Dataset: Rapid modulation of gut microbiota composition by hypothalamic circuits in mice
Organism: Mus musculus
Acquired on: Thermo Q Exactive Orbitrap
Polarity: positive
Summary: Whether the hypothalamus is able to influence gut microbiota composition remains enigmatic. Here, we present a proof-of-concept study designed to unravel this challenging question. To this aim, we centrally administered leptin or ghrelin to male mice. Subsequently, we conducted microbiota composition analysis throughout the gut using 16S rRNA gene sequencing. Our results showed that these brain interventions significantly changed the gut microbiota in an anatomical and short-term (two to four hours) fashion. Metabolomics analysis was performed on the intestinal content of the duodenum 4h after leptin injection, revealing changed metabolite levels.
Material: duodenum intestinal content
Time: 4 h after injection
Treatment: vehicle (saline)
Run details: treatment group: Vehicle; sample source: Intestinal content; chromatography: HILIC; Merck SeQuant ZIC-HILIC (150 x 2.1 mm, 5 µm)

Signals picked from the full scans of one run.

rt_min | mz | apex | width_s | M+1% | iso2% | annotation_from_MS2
24.18 | 116.071 | 1.0e7 | 16 | 5 | - |
24.18 | 76.039 | 5.7e6 | 29 | 2 | - |
24.18 | 139.119 | 5.0e6 | 13 | - | - |
24.18 | 124.100 | 4.4e6 | 13 | - | - |
24.18 | 104.071 | 3.8e6 | 13 | 4 | - |
24.18 | 122.084 | 2.7e6 | 16 | - | - |
24.18 | 91.058 | 2.6e6 | 13 | 13 | 5 |
24.18 | 72.081 | 2.6e6 | 13 | 4 | - |
24.39 | 95.060 | 4.4e6 | 32 | - | - | C5H7N2+
24.50 | 83.060 | 4.5e7 | 25 | - | - |
24.50 | 100.076 | 2.3e6 | 202 | - | - | C5H10NO+
24.76 | 132.102 | 7.1e6 | 16 | - | - |
24.76 | 90.091 | 5.7e6 | 19 | - | - |
24.76 | 116.071 | 3.5e6 | 16 | - | - |
24.82 | 151.061 | 2.7e6 | 19 | - | - | C6H7N4O+
25.19 | 83.060 | 6.6e7 | 45 | 0 | - |
25.24 | 90.055 | 4.0e7 | 13 | 3 | - |
25.24 | 132.102 | 2.4e7 | 13 | 6 | - |
25.24 | 81.045 | 1.5e7 | 42 | 5 | 1 |
25.24 | 116.071 | 1.2e7 | 13 | 5 | - |
25.24 | 76.039 | 6.7e6 | 13 | 2 | - |
25.24 | 166.086 | 6.0e6 | 22 | 10 | - | Phenylalanine, C9H11NO2 [M+H]+
25.24 | 64.016 | 3.7e6 | 89 | - | - |
25.24 | 150.058 | 3.7e6 | 16 | - | - | Methionine, C5H11NO2S [M+H]+
25.24 | 105.042 | 3.3e6 | 208 | 4 | - | C4H6N2Na+
25.24 | 120.065 | 2.5e6 | 16 | 5 | - |
25.24 | 122.084 | 2.2e6 | 13 | - | - |
25.35 | 151.061 | 3.1e6 | 42 | - | - | C6H7N4O+
25.35 | 137.046 | 2.0e6 | 45 | - | - |
25.46 | 83.060 | 4.6e7 | 26 | - | - |
25.67 | 90.091 | 6.2e6 | 61 | - | - |
25.72 | 83.060 | 5.3e7 | 26 | - | - |
25.78 | 151.061 | 3.1e6 | 19 | - | - | C6H7N4O+
25.83 | 83.060 | 4.8e7 | 10 | - | - |
26.04 | 90.055 | 7.6e6 | 54 | - | - |
26.04 | 132.102 | 5.5e6 | 32 | - | - |
26.10 | 151.061 | 3.6e6 | 19 | - | - | C6H7N4O+
26.10 | 116.071 | 2.1e6 | 35 | - | - |
26.20 | 83.060 | 5.1e7 | 19 | - | - |
26.36 | 95.060 | 6.6e6 | 128 | - | - | C5H7N2+
26.36 | 100.076 | 2.4e6 | 90 | - | - | C5H10NO+
26.42 | 90.055 | 1.9e7 | 16 | 3 | - |
26.42 | 132.102 | 1.6e7 | 16 | 7 | - |
26.42 | 90.091 | 6.2e6 | 45 | - | - |
26.42 | 116.071 | 5.3e6 | 16 | - | - |
26.42 | 64.016 | 2.5e6 | 64 | - | - |
26.42 | 150.058 | 2.3e6 | 16 | - | - | Methionine, C5H11NO2S [M+H]+
26.47 | 83.060 | 5.5e7 | 29 | - | - |
26.47 | 114.066 | 2.8e7 | 125 | - | - |
26.47 | 151.061 | 4.2e6 | 32 | - | - | C6H7N4O+
26.52 | 81.045 | 1.7e7 | 74 | - | - | C4H5N2+
26.85 | 83.060 | 6.2e7 | 29 | 4 | - |
26.85 | 137.046 | 2.4e6 | 199 | - | - |
27.01 | 90.055 | 3.5e6 | 16 | - | - |
27.06 | 90.091 | 5.2e6 | 13 | - | - | C4H12NO+
27.11 | 105.042 | 2.4e6 | 38 | - | - | C4H6N2Na+
27.27 | 90.055 | 8.2e6 | 64 | - | - |
27.33 | 116.071 | 3.3e6 | 74 | - | - |
27.38 | 132.102 | 7.1e6 | 67 | - | - |
27.38 | 90.091 | 6.5e6 | 38 | - | - | C4H12NO+
27.38 | 118.086 | 4.2e6 | 254 | - | - | C5H12NO2+
27.49 | 95.060 | 7.9e6 | 74 | - | - | C5H7N2+
27.70 | 81.045 | 1.9e7 | 90 | - | - | C4H5N2+
28.02 | 83.060 | 8.2e7 | 32 | 5 | - |
28.02 | 84.081 | 2.1e6 | 45 | - | - | C5H10N+
28.24 | 132.102 | 5.2e6 | 16 | - | - |
28.34 | 83.060 | 1.1e8 | 19 | - | - |
28.34 | 151.061 | 3.4e6 | 16 | - | - | C6H7N4O+
28.34 | 84.081 | 2.8e6 | 16 | - | - |
28.40 | 81.045 | 1.9e7 | 45 | 5 | 2 |
28.45 | 90.055 | 4.5e6 | 38 | - | - |
28.45 | 100.076 | 3.0e6 | 212 | - | - | C5H10NO+
28.66 | 83.060 | 1.1e8 | 13 | 5 | - |
28.66 | 84.081 | 3.8e6 | 26 | - | - | C5H10N+
28.77 | 83.060 | 1.1e8 | 13 | 5 | - |
28.82 | 132.102 | 5.1e6 | 32 | - | - |
28.82 | 151.061 | 3.4e6 | 13 | - | - | C6H7N4O+
29.04 | 83.060 | 1.1e8 | 16 | 5 | - |
29.09 | 95.060 | 8.3e6 | 38 | - | - | C5H7N2+
29.09 | 90.091 | 5.8e6 | 58 | - | - |
29.09 | 84.081 | 4.5e6 | 45 | - | - | C5H10N+
29.09 | 90.055 | 4.2e6 | 45 | - | - |
29.09 | 151.061 | 3.4e6 | 48 | - | - | C6H7N4O+
29.14 | 83.060 | 1.2e8 | 32 | 5 | - |
29.30 | 81.045 | 1.7e7 | 13 | - | - |
29.30 | 95.060 | 7.5e6 | 22 | - | - | C5H7N2+
29.36 | 132.102 | 5.3e6 | 48 | - | - | C6H14NO2+
29.36 | 130.086 | 2.3e6 | 48 | - | - | C6H12NO2+
29.36 | 116.071 | 2.2e6 | 90 | - | - |
29.63 | 83.060 | 7.8e7 | 26 | - | - |
30.00 | 81.045 | 1.6e7 | 48 | - | - | C4H5N2+
30.00 | 90.091 | 4.9e6 | 58 | - | - |
30.00 | 90.055 | 3.9e6 | 26 | - | - |
30.00 | 151.061 | 2.8e6 | 32 | - | - | C6H7N4O+
30.11 | 83.060 | 5.9e7 | 26 | - | - |
30.48 | 81.045 | 1.6e7 | 13 | - | - |
30.59 | 132.102 | 5.0e6 | 55 | - | - |
30.59 | 151.061 | 2.9e6 | 23 | - | - | C6H7N4O+
30.59 | 116.071 | 2.0e6 | 55 | - | - |
30.70 | 83.060 | 5.3e7 | 13 | 5 | - |
